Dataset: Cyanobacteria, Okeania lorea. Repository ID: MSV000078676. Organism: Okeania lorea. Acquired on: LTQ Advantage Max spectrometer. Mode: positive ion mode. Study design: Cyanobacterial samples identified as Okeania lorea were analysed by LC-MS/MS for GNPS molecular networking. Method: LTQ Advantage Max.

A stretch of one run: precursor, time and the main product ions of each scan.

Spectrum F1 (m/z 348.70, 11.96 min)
{265.313, 4%} {275.243, 26%} {276.315, 5%} {281.096, 20%} {281.869, 9%} {290.168, 52%} {291.205, 5%} {293.251, 23%} {301.164, 10%} {321.244, 8%} {330.328, 61%} {331.365, 35%} {339.224, 100%}.

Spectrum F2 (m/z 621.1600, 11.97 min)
{255.797, 6%} {313.210, 10%} {421.896, 7%} {442.403, 4%} {477.229, 6%} {486.339, 11%} {489.397, 16%} {492.307, 15%} {504.403, 10%} {506.306, 15%} {507.407, 90%} {517.444, 8%} {522.339, 16%} {530.960, 9%} {539.565, 7%} {551.343, 4%} {557.152, 10%} {558.278, 11%} {562.236, 6%} {567.217, 10%} {571.407, 34%} {572.451, 17%} {576.178, 20%} {584.359, 15%} {585.383, 84%} {588.426, 16%} {589.216, 11%} {602.057, 18%} {603.237, 100%} {604.309, 6%}.

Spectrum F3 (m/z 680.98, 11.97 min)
{332.815, 11%} {333.922, 15%} {335.036, 8%} {350.731, 36%} {352.286, 100%} {353.255, 66%} {367.400, 5%} {368.399, 14%} {369.411, 7%} {370.360, 6%} {564.106, 18%} {565.197, 5%} {626.146, 4%} {644.141, 14%} {662.248, 55%} {663.242, 22%}.

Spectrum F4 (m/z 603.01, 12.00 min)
{275.258, 21%} {276.280, 12%} {277.081, 12%} {278.157, 35%} {370.035, 11%} {371.226, 14%} {372.130, 11%} {389.122, 16%} {408.442, 21%} {412.968, 9%} {442.295, 13%} {449.403, 8%} {454.309, 23%} {461.286, 31%} {474.469, 10%} {487.318, 9%} {498.731, 33%} {502.252, 9%} {504.344, 27%} {506.284, 16%} {510.444, 18%} {528.342, 21%} {529.483, 32%} {532.510, 70%} {538.306, 12%} {542.482, 33%} {544.100, 14%} {549.279, 29%} {565.649, 8%} {567.350, 26%} {570.168, 13%} {572.090, 55%} {573.463, 12%} {584.375, 100%} {585.460, 90%} {587.069, 17%}.

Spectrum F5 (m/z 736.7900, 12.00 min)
{245.920, 14%} {283.152, 9%} {311.147, 11%} {407.121, 94%} {408.203, 81%} {409.166, 100%} {481.374, 14%} {483.479, 10%} {501.385, 20%} {507.411, 12%} {508.239, 8%} {513.469, 19%} {555.241, 54%} {564.352, 11%} {572.807, 25%} {575.217, 18%} {590.335, 36%} {591.445, 47%} {596.672, 8%} {607.151, 20%} {613.296, 13%} {622.842, 10%} {631.459, 18%} {649.856, 46%} {675.182, 25%} {676.531, 17%} {687.148, 14%} {692.346, 34%} {693.577, 11%} {700.371, 11%} {704.159, 61%} {705.251, 60%} {708.588, 8%} {714.358, 26%} {718.287, 85%} {719.439, 34%}.

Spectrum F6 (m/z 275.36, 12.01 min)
{90.859, 8%} {105.005, 18%} {107.014, 7%} {118.986, 23%} {121.001, 5%} {130.965, 14%} {133.043, 33%} {135.103, 6%} {143.012, 5%} {145.115, 34%} {147.006, 42%} {149.103, 10%} {157.130, 12%} {159.091, 39%} {161.072, 25%} {163.042, 5%} {169.175, 8%} {171.143, 14%} {173.031, 32%} {175.070, 10%} {183.028, 13%} {187.165, 8%} {189.141, 5%} {197.224, 14%} {201.235, 7%} {211.239, 7%} {213.184, 5%} {215.159, 11%} {219.063, 4%} {229.120, 21%} {233.214, 7%} {239.135, 45%} {247.205, 13%} {257.216, 100%}.

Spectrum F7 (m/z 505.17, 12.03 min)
{218.860, 7%} {227.069, 6%} {266.895, 9%} {271.954, 6%} {275.153, 8%} {277.226, 9%} {291.210, 7%} {293.234, 14%} {317.395, 7%} {341.225, 8%} {357.682, 8%} {362.305, 14%} {373.111, 5%} {375.301, 13%} {389.072, 4%} {391.156, 6%} {393.191, 4%} {403.845, 6%} {407.093, 9%} {415.395, 7%} {417.171, 10%} {419.202, 9%} {435.173, 6%} {444.032, 21%} {451.417, 12%} {459.328, 7%} {460.416, 7%} {468.824, 20%} {469.427, 42%} {473.167, 12%} {474.938, 10%} {482.858, 10%} {486.495, 32%} {487.312, 100%} {488.040, 5%}.

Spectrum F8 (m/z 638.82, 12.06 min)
{198.067, 6%} {259.979, 9%} {261.326, 12%} {333.332, 21%} {368.353, 7%} {371.806, 8%} {375.446, 9%} {409.811, 7%} {414.007, 18%} {432.043, 13%} {450.987, 16%} {466.346, 18%} {476.476, 29%} {480.294, 5%} {489.807, 58%} {493.523, 12%} {504.239, 23%} {522.545, 37%} {526.328, 6%} {537.118, 5%} {539.418, 24%} {542.891, 36%} {566.190, 29%} {575.442, 7%} {577.187, 64%} {578.551, 23%} {579.460, 15%} {588.395, 11%} {591.478, 17%} {595.417, 21%} {603.560, 14%} {606.457, 100%} {607.487, 20%} {611.409, 21%} {620.188, 20%} {621.396, 80%}.

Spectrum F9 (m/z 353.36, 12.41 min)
{195.084, 7%} {235.036, 43%} {253.297, 22%} {316.931, 7%} {334.665, 12%} {335.358, 100%}.

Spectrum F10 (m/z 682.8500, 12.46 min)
{217.123, 6%} {227.944, 11%} {257.115, 8%} {269.241, 13%} {269.927, 9%} {271.000, 19%} {313.686, 13%} {334.395, 50%} {335.328, 14%} {351.330, 29%} {352.412, 80%} {353.259, 67%} {354.332, 5%} {355.351, 11%} {365.178, 12%} {366.938, 11%} {367.867, 9%} {368.884, 39%} {369.727, 70%} {370.652, 100%} {422.098, 5%} {433.358, 10%} {448.308, 6%} {498.081, 7%} {537.971, 10%} {547.537, 15%} {564.179, 7%} {565.108, 39%} {585.193, 10%} {610.213, 6%} {613.959, 7%} {637.981, 5%} {647.259, 20%} {650.338, 12%} {651.412, 14%} {665.217, 81%}.

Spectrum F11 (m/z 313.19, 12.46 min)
{90.968, 67%} {106.941, 6%} {119.126, 21%} {128.926, 10%} {134.975, 14%} {149.002, 28%} {158.059, 5%} {174.191, 11%} {183.122, 6%} {191.051, 19%} {200.807, 4%} {213.120, 9%} {225.263, 11%} {238.803, 100%} {240.131, 4%} {277.324, 26%} {281.105, 32%} {285.052, 33%} {288.954, 22%} {295.214, 59%}.

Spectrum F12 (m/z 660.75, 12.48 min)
{314.140, 17%} {362.222, 5%} {369.431, 10%} {376.313, 14%} {459.202, 7%} {483.254, 11%} {493.824, 4%} {498.576, 14%} {500.563, 8%} {516.218, 11%} {529.021, 14%} {539.675, 8%} {544.860, 4%} {561.000, 11%} {562.153, 9%} {573.525, 19%} {574.380, 10%} {581.828, 8%} {586.155, 12%} {595.985, 42%} {600.395, 7%} {601.408, 11%} {604.614, 6%} {612.274, 33%} {614.359, 4%} {616.618, 59%} {617.412, 17%} {624.145, 8%} {625.256, 12%} {626.654, 8%} {628.337, 49%} {630.031, 7%} {631.482, 22%} {633.062, 5%} {642.426, 100%} {643.519, 18%}.

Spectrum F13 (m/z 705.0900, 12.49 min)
{373.305, 24%} {375.300, 100%} {376.390, 19%} {674.372, 5%} {686.470, 4%} {687.242, 6%}.

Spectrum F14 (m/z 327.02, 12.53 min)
{105.034, 7%} {109.007, 4%} {120.904, 5%} {122.925, 5%} {134.965, 5%} {147.093, 20%} {148.898, 9%} {157.158, 9%} {161.193, 7%} {175.090, 8%} {176.125, 8%} {187.170, 5%} {189.049, 13%} {202.235, 10%} {250.997, 13%} {255.138, 21%} {273.282, 75%} {291.286, 97%} {299.360, 5%} {309.240, 100%} {315.729, 13%}.

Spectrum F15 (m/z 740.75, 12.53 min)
{254.207, 18%} {292.096, 19%} {308.985, 16%} {309.979, 29%} {331.330, 18%} {353.814, 19%} {372.099, 10%} {374.180, 12%} {375.451, 17%} {391.354, 21%} {409.171, 62%} {410.231, 53%} {410.945, 39%} {411.838, 34%} {413.348, 16%} {425.401, 13%} {450.400, 12%} {539.012, 15%} {563.098, 13%} {579.516, 23%} {609.803, 20%} {623.518, 24%} {640.237, 23%} {653.342, 11%} {678.578, 36%} {695.428, 40%} {697.566, 27%} {703.225, 27%} {703.986, 51%} {704.760, 19%} {708.195, 47%} {708.956, 14%} {709.853, 12%} {721.608, 23%} {722.368, 100%} {723.470, 64%}.

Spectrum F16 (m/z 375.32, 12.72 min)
{257.210, 9%} {259.218, 48%} {275.216, 6%} {277.202, 30%} {305.198, 43%} {339.235, 17%} {357.336, 100%} {359.876, 4%}.

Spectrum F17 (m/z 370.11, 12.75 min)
{119.127, 11%} {136.165, 11%} {166.150, 26%} {178.924, 8%} {180.026, 5%} {229.274, 33%} {267.973, 8%} {268.719, 90%} {275.093, 31%} {283.789, 17%} {290.074, 10%} {298.865, 33%} {302.241, 8%} {323.258, 35%} {324.399, 29%} {326.058, 96%} {327.224, 9%} {334.194, 49%} {337.221, 47%} {338.341, 18%} {341.111, 16%} {352.162, 78%} {360.881, 100%} {368.288, 31%}.

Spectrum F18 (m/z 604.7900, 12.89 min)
{236.908, 5%} {248.859, 10%} {294.313, 11%} {296.358, 22%} {362.402, 6%} {391.119, 6%} {395.305, 32%} {406.155, 38%} {411.986, 8%} {420.733, 21%} {460.954, 14%} {486.980, 39%} {488.075, 16%} {490.096, 27%} {497.309, 15%} {498.193, 43%} {503.605, 14%} {504.457, 14%} {519.183, 22%} {528.784, 14%} {529.651, 8%} {540.060, 22%} {547.212, 31%} {554.366, 17%} {557.300, 12%} {561.178, 18%} {567.616, 21%} {568.434, 75%} {569.314, 98%} {571.328, 10%} {572.374, 29%} {574.233, 7%} {586.417, 35%} {587.417, 100%} {590.035, 6%}.

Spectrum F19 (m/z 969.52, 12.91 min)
{313.281, 8%} {384.405, 12%} {465.360, 41%} {483.234, 15%} {485.310, 8%} {509.270, 9%} {527.351, 66%} {528.450, 6%} {564.369, 12%} {580.389, 11%} {598.362, 6%} {608.359, 5%} {624.372, 16%} {625.480, 6%} {635.267, 5%} {642.391, 16%} {643.477, 7%} {651.390, 27%} {679.514, 5%} {739.433, 16%} {740.423, 4%} {756.521, 9%} {879.555, 7%} {897.721, 6%} {907.594, 6%} {925.479, 100%} {926.616, 26%} {951.512, 70%} {952.586, 16%}.

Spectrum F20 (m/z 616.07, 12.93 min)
{470.877, 12%} {537.258, 5%} {551.367, 100%}.

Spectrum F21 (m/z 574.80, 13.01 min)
{280.125, 18%} {292.909, 14%} {315.125, 15%} {332.206, 10%} {354.164, 20%} {391.172, 10%} {401.060, 25%} {413.205, 9%} {414.437, 16%} {427.350, 30%} {430.042, 56%} {456.994, 8%} {458.258, 6%} {473.116, 22%} {477.476, 18%} {480.142, 10%} {489.056, 25%} {501.131, 47%} {506.957, 8%} {510.256, 100%} {513.309, 18%} {515.497, 38%} {516.193, 6%} {517.372, 24%} {524.697, 33%} {529.166, 18%} {531.277, 9%} {536.102, 12%} {537.000, 62%} {538.400, 38%} {542.427, 88%} {556.325, 72%} {557.270, 73%}.

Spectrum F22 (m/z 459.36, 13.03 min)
{146.008, 5%} {246.259, 64%} {346.201, 100%} {413.295, 19%} {441.398, 8%}.

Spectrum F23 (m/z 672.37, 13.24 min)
{300.142, 13%} {318.263, 9%} {352.228, 9%} {355.243, 21%} {497.219, 100%} {613.270, 15%} {614.321, 10%} {629.498, 4%} {654.237, 21%}.

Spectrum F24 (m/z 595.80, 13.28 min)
{262.178, 26%} {275.123, 15%} {285.928, 18%} {351.319, 53%} {363.159, 33%} {366.258, 12%} {379.071, 12%} {395.249, 25%} {401.240, 17%} {402.190, 18%} {424.098, 34%} {460.229, 16%} {470.185, 82%} {476.558, 39%} {477.411, 50%} {479.548, 32%} {489.190, 30%} {498.722, 21%} {503.068, 15%} {505.900, 39%} {513.094, 40%} {530.283, 100%} {531.146, 30%} {531.954, 16%} {541.381, 24%} {548.392, 41%} {549.136, 21%} {551.282, 77%} {559.401, 78%} {563.584, 33%} {564.484, 25%} {573.586, 77%} {574.464, 44%} {577.238, 86%} {578.279, 100%} {585.879, 44%}.

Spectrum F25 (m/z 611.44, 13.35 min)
{246.903, 32%} {269.959, 5%} {299.949, 9%} {383.444, 5%} {398.860, 6%} {402.229, 6%} {409.657, 13%} {435.238, 10%} {464.263, 16%} {469.480, 15%} {493.179, 4%} {496.360, 9%} {497.490, 30%} {498.200, 23%} {509.554, 14%} {516.305, 13%} {519.065, 10%} {537.299, 45%} {549.358, 5%} {551.097, 17%} {553.349, 39%} {565.490, 100%} {567.331, 44%} {573.231, 22%} {575.325, 22%} {576.820, 16%} {579.405, 41%} {581.406, 26%} {583.398, 18%} {587.515, 7%} {592.335, 8%} {593.398, 29%}.

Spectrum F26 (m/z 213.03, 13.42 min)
{82.904, 14%} {107.135, 33%} {142.890, 7%} {155.871, 10%} {156.887, 18%} {177.070, 22%} {185.010, 5%} {188.970, 6%} {195.092, 100%} {198.215, 37%}.

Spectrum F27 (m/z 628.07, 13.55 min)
{256.223, 5%} {274.128, 7%} {352.240, 7%} {355.285, 18%} {400.370, 4%} {497.279, 100%} {553.204, 6%} {556.604, 4%} {582.546, 4%} {584.625, 7%} {595.455, 11%} {600.252, 4%} {610.270, 38%} {611.693, 5%}.

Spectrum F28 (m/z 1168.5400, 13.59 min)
{527.405, 7%} {537.424, 10%} {624.380, 5%} {664.282, 29%} {665.472, 6%} {739.170, 5%} {850.449, 8%} {923.670, 4%} {939.515, 11%} {997.479, 5%} {1009.550, 7%} {1041.516, 100%} {1042.596, 35%} {1124.484, 41%} {1125.633, 20%} {1150.529, 17%} {1151.499, 13%}.

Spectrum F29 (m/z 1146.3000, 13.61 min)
{491.740, 4%} {838.263, 46%} {852.523, 7%} {856.382, 16%} {870.162, 10%} {891.344, 8%} {982.310, 7%} {999.419, 17%} {1002.037, 10%} {1013.241, 19%} {1017.344, 100%} {1017.958, 17%} {1021.274, 16%} {1031.210, 41%} {1044.512, 8%} {1056.275, 5%} {1088.899, 8%} {1095.614, 13%} {1101.380, 10%} {1109.672, 10%} {1113.498, 4%} {1114.442, 18%} {1128.759, 13%}.

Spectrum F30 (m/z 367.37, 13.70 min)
{195.163, 70%} {249.061, 44%} {267.131, 23%} {317.061, 15%} {329.179, 4%} {335.133, 38%} {337.315, 37%} {349.212, 100%}.

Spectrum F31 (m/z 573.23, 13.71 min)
{236.116, 13%} {238.176, 13%} {262.974, 6%} {273.132, 12%} {321.091, 5%} {327.350, 12%} {343.367, 4%} {346.245, 7%} {364.995, 10%} {366.759, 9%} {390.417, 9%} {399.480, 4%} {440.158, 5%} {444.157, 4%} {447.102, 4%} {452.995, 14%} {470.296, 5%} {476.310, 4%} {494.327, 6%} {499.501, 20%} {513.294, 5%} {515.493, 4%} {517.468, 18%} {527.159, 26%} {534.740, 11%} {536.199, 6%} {536.970, 13%} {540.429, 12%} {541.555, 100%} {544.483, 13%} {547.746, 10%} {554.422, 35%} {555.198, 13%} {563.755, 12%} {564.910, 18%}.

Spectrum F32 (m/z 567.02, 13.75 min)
{221.178, 6%} {275.107, 5%} {277.133, 7%} {331.322, 6%} {334.930, 8%} {397.256, 6%} {404.283, 10%} {416.279, 8%} {423.005, 17%} {429.339, 7%} {440.738, 9%} {447.166, 10%} {448.059, 38%} {449.315, 51%} {450.280, 7%} {451.247, 10%} {452.007, 15%} {463.113, 11%} {472.782, 8%} {479.521, 6%} {484.218, 15%} {494.495, 19%} {502.319, 78%} {505.611, 5%} {506.561, 23%} {509.228, 10%} {513.118, 6%} {520.890, 29%} {524.883, 8%} {529.387, 11%} {534.186, 10%} {535.500, 17%} {540.506, 9%} {549.165, 100%} {557.337, 6%} {564.277, 6%}.

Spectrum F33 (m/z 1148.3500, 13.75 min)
{838.288, 8%} {839.327, 24%} {856.289, 9%} {857.285, 20%} {1017.550, 20%} {1018.439, 100%}.

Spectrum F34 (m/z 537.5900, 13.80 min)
{216.143, 5%} {255.198, 10%} {348.299, 5%} {362.906, 17%} {365.232, 12%} {367.321, 18%} {375.356, 9%} {377.422, 36%} {384.065, 4%} {385.073, 11%} {394.246, 11%} {396.399, 24%} {399.922, 5%} {410.882, 10%} {420.842, 5%} {422.174, 9%} {446.384, 18%} {447.330, 13%} {464.393, 35%} {466.477, 8%} {479.284, 33%} {481.438, 11%} {491.378, 24%} {493.237, 57%} {494.286, 24%} {499.439, 52%} {501.084, 25%} {505.225, 59%} {506.148, 26%} {514.698, 38%} {519.364, 100%} {520.089, 6%} {522.794, 17%} {528.204, 22%}.

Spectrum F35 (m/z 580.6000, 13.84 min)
{189.126, 14%} {222.282, 21%} {232.204, 12%} {250.794, 16%} {279.288, 14%} {337.109, 30%} {359.291, 14%} {365.067, 27%} {379.969, 20%} {413.132, 18%} {423.774, 48%} {444.239, 40%} {457.784, 17%} {460.852, 15%} {463.259, 12%} {473.315, 12%} {475.414, 14%} {478.032, 17%} {494.160, 25%} {501.590, 100%} {505.445, 40%} {507.459, 31%} {508.399, 30%} {514.039, 12%} {515.294, 11%} {522.016, 19%} {523.032, 22%} {536.494, 18%} {544.994, 24%} {545.622, 21%} {548.342, 69%} {549.321, 13%} {557.873, 33%} {562.414, 48%} {563.598, 50%} {569.996, 53%}.

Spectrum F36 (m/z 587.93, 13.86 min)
{500.456, 4%} {502.010, 6%} {505.971, 7%} {514.202, 37%} {514.977, 24%} {522.374, 5%} {523.267, 100%} {523.891, 50%} {529.394, 7%} {555.608, 6%} {569.281, 13%} {570.152, 6%} {572.163, 4%} {579.039, 7%}.

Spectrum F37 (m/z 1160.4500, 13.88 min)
{795.363, 10%} {813.249, 9%} {866.435, 56%} {884.254, 26%} {1028.310, 6%} {1045.358, 100%} {1142.390, 25%} {1143.454, 5%}.

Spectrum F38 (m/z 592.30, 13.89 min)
{453.804, 13%} {520.482, 8%} {527.829, 5%} {534.415, 100%} {535.324, 11%} {583.091, 6%}.

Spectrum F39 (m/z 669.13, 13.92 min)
{354.074, 18%} {371.102, 20%} {384.022, 19%} {490.457, 6%} {492.394, 49%} {511.258, 9%} {535.461, 7%} {536.520, 10%} {554.377, 7%} {562.167, 13%} {567.582, 10%} {574.229, 17%} {581.250, 32%} {582.718, 20%} {589.194, 38%} {595.867, 21%} {602.696, 4%} {604.244, 69%} {606.474, 5%} {609.500, 77%} {610.618, 70%} {611.352, 14%} {624.467, 39%} {625.470, 100%} {632.193, 18%} {635.389, 24%} {636.485, 11%} {637.503, 24%} {640.077, 51%} {641.291, 6%} {651.130, 61%} {653.992, 29%} {659.966, 52%}.

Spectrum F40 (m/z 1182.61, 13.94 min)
{565.518, 5%} {610.487, 8%} {664.352, 7%} {678.482, 7%} {692.312, 21%} {725.418, 5%} {864.304, 8%} {865.551, 5%} {878.465, 6%} {879.604, 4%} {906.771, 5%} {919.402, 5%} {924.443, 24%} {937.461, 9%} {953.603, 8%} {1011.526, 7%} {1012.374, 5%} {1023.355, 19%} {1024.352, 7%} {1054.946, 13%} {1055.548, 100%} {1056.602, 49%} {1067.472, 38%} {1068.560, 10%} {1085.345, 38%} {1086.487, 11%} {1138.010, 8%} {1138.698, 42%} {1139.703, 15%} {1163.772, 5%} {1164.496, 63%} {1165.542, 39%}.
